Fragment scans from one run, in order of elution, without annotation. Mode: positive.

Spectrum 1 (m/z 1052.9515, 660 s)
+++ [> 33 %]: 1052.9509. ++ [8–33 %]: 88.1129. + [≤ 8 %]: 1017.8469 1001.7895 661.6205.

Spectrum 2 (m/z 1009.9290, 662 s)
+++ [> 33 %]: 992.8694 710.6145 686.6158 632.5694. ++ [8–33 %]: 709.6094 688.6306 685.6112 682.5828 658.5800 631.5660.

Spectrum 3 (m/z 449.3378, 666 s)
+++ [> 33 %]: 449.3399 59.0629. + [≤ 8 %]: 88.1131 84.0809.

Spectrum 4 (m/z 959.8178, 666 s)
+++ [> 33 %]: 688.6284 660.5962 659.5933 604.5353 603.5314. ++ [8–33 %]: 942.8520 658.5817 634.5823 632.5668 576.5032.

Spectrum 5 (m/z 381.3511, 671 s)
+++ [> 33 %]: 381.3518 103.1317 102.1285. ++ [8–33 %]: 299.2744. + [≤ 8 %]: 311.2862 203.1737 189.1637 175.1500 95.0868 60.0829.

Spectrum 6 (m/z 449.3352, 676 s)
+++ [> 33 %]: 449.3406 59.0627. + [≤ 8 %]: 171.1537 133.0984 102.1333 102.1284.

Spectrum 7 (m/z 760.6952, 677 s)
+++ [> 33 %]: 369.3501 184.0720. ++ [8–33 %]: 760.6930 383.3733. + [≤ 8 %]: 743.6478 301.2865 287.2699 147.1149.

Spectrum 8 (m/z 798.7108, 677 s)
+++ [> 33 %]: 798.7103 369.3486. + [≤ 8 %]: 781.6538 391.2829 367.3423 175.1512 161.1320.

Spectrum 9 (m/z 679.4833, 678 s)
+++ [> 33 %]: 679.4919 369.3528. ++ [8–33 %]: 662.4609 391.3661 391.3535. + [≤ 8 %]: 623.3692 581.5438 370.3615 335.2599 133.0840.

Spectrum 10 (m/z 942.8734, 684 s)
+++ [> 33 %]: 942.8674. ++ [8–33 %]: 643.5980 629.5482 619.5988 603.5365. + [≤ 8 %]: 925.8493 907.7670 671.6401 657.5723 575.4990.

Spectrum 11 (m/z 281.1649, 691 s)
+++ [> 33 %]: 151.0280 150.0261 149.0226. ++ [8–33 %]: 281.1640 207.0906. + [≤ 8 %]: 206.0865 205.0864 123.0339 122.0320 121.0286.

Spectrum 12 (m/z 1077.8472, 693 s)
+++ [> 33 %]: 1077.8564 1019.8924. ++ [8–33 %]: 995.8855. + [≤ 8 %]: 1033.8632 994.8832.

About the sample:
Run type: pooled QC
Method: positive mode QTOF lipidomics
Title: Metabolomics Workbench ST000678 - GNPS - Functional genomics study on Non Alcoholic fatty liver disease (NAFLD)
